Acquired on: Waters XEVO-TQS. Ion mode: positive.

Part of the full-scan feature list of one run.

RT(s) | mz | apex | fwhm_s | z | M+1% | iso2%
134 | 385.963 | 1.1e7 | 35 | - | - | -
134 | 385.835 | 1.0e7 | 35 | - | - | -
134 | 139.479 | 1.0e7 | 41 | - | - | -
134 | 158.105 | 1.0e7 | 38 | - | - | -
134 | 264.865 | 9.6e6 | 22 | - | - | -
134 | 264.801 | 9.4e6 | 25 | - | - | -
134 | 385.707 | 8.9e6 | 28 | - | - | -
134 | 265.121 | 8.8e6 | 35 | - | - | -
134 | 280.930 | 8.4e6 | 32 | - | - | -
134 | 303.012 | 8.3e6 | 38 | - | - | -
134 | 314.981 | 8.2e6 | 47 | - | - | -
134 | 198.876 | 8.1e6 | 47 | - | - | -
134 | 264.993 | 8.1e6 | 32 | - | - | -
134 | 125.142 | 8.1e6 | 22 | - | - | -
134 | 331.047 | 8.0e6 | 54 | - | - | -
134 | 265.057 | 8.0e6 | 41 | - | - | -
134 | 402.028 | 7.9e6 | 41 | - | - | -
134 | 281.058 | 7.9e6 | 32 | - | - | -
137 | 124.118 | 2.0e7 | 25 | - | - | -
137 | 124.054 | 1.9e7 | 22 | - | - | -
137 | 124.246 | 1.9e7 | 22 | - | - | -
137 | 124.182 | 1.9e7 | 22 | - | - | -
137 | 123.926 | 1.8e7 | 16 | - | - | -
137 | 123.862 | 1.8e7 | 16 | - | - | -
137 | 123.734 | 1.6e7 | 19 | - | - | -
137 | 123.798 | 1.5e7 | 19 | - | - | -
137 | 345.896 | 1.4e7 | 44 | - | - | -
137 | 123.670 | 1.2e7 | 22 | - | - | -
137 | 123.606 | 1.2e7 | 16 | - | - | -
137 | 124.310 | 1.1e7 | 19 | - | - | -
137 | 358.953 | 9.5e6 | 38 | - | - | -
137 | 264.929 | 9.1e6 | 28 | - | - | -
137 | 401.772 | 9.0e6 | 38 | - | - | -
137 | 385.771 | 8.8e6 | 44 | - | - | -
137 | 330.854 | 8.7e6 | 54 | - | - | -
137 | 358.633 | 8.1e6 | 44 | - | - | -
137 | 385.643 | 8.1e6 | 41 | - | - | -
137 | 286.883 | 8.1e6 | 41 | - | - | -
137 | 157.593 | 8.0e6 | 35 | - | - | -
137 | 287.907 | 8.0e6 | 32 | - | - | -
137 | 138.967 | 7.9e6 | 35 | - | - | -
140 | 359.081 | 9.3e6 | 57 | - | - | -
140 | 358.889 | 8.9e6 | 41 | - | - | -
140 | 280.866 | 8.4e6 | 41 | - | - | -
140 | 358.825 | 8.0e6 | 57 | - | - | -
153 | 360.041 | 1.3e8 | 22 | - | - | -
153 | 360.105 | 1.3e8 | 22 | - | - | -
153 | 360.233 | 1.3e8 | 22 | - | - | -
153 | 360.169 | 1.3e8 | 22 | - | - | -
153 | 360.297 | 1.3e8 | 22 | - | - | -
153 | 359.977 | 1.3e8 | 22 | - | - | -
153 | 360.361 | 1.3e8 | 22 | - | - | -
153 | 359.913 | 1.3e8 | 19 | - | - | -
153 | 360.425 | 1.3e8 | 19 | - | - | -
153 | 359.849 | 1.3e8 | 19 | - | - | -
153 | 359.785 | 1.1e8 | 19 | - | - | -
153 | 360.489 | 1.1e8 | 13 | - | - | -
153 | 359.721 | 8.9e7 | 16 | - | - | -
153 | 360.553 | 7.3e7 | 16 | - | - | -
153 | 359.657 | 4.8e7 | 16 | - | - | -
153 | 361.001 | 4.7e7 | 19 | - | - | -
153 | 361.065 | 4.7e7 | 22 | - | - | -
153 | 361.193 | 4.6e7 | 16 | - | - | -
153 | 361.129 | 4.5e7 | 19 | - | - | -
153 | 361.257 | 4.5e7 | 16 | - | - | -
153 | 360.617 | 4.2e7 | 25 | - | - | -
153 | 360.937 | 3.9e7 | 25 | - | - | -
153 | 361.385 | 3.9e7 | 19 | - | - | -
153 | 360.873 | 3.8e7 | 22 | - | - | -
153 | 360.809 | 3.8e7 | 19 | - | - | -
153 | 360.681 | 3.8e7 | 22 | - | - | -
153 | 361.449 | 3.6e7 | 19 | - | - | -
153 | 360.745 | 3.6e7 | 19 | - | - | -
153 | 359.593 | 1.7e7 | 9 | - | - | -
153 | 361.641 | 1.0e7 | 19 | - | - | -
156 | 331.751 | 1.3e8 | 66 | - | - | -
156 | 331.815 | 1.3e8 | 82 | - | - | -
156 | 331.879 | 1.3e8 | 95 | - | - | -
156 | 331.943 | 1.3e8 | 101 | - | - | -
156 | 332.007 | 1.3e8 | 104 | - | - | -
156 | 332.071 | 1.3e8 | 104 | - | - | -
156 | 332.135 | 1.3e8 | 113 | - | - | -
156 | 332.199 | 1.3e8 | 113 | - | - | -
156 | 332.263 | 1.3e8 | 104 | - | - | -
156 | 332.327 | 1.3e8 | 104 | - | - | -
156 | 332.391 | 1.3e8 | 85 | - | - | -
156 | 332.455 | 1.3e8 | 73 | - | - | -
156 | 332.519 | 1.3e8 | 51 | - | - | -
156 | 331.687 | 1.3e8 | 41 | - | - | -
156 | 304.100 | 1.3e8 | 16 | - | - | -
156 | 304.036 | 1.3e8 | 16 | - | - | -
156 | 304.164 | 1.3e8 | 16 | - | - | -
156 | 304.228 | 1.3e8 | 16 | - | - | -
156 | 303.908 | 1.3e8 | 19 | - | - | -
156 | 303.972 | 1.3e8 | 16 | - | - | -
156 | 304.292 | 1.3e8 | 13 | - | - | -
156 | 332.583 | 1.3e8 | 35 | - | - | -
156 | 333.159 | 1.3e8 | 32 | - | - | -
156 | 333.031 | 1.3e8 | 32 | - | - | -
156 | 333.095 | 1.3e8 | 32 | - | - | -
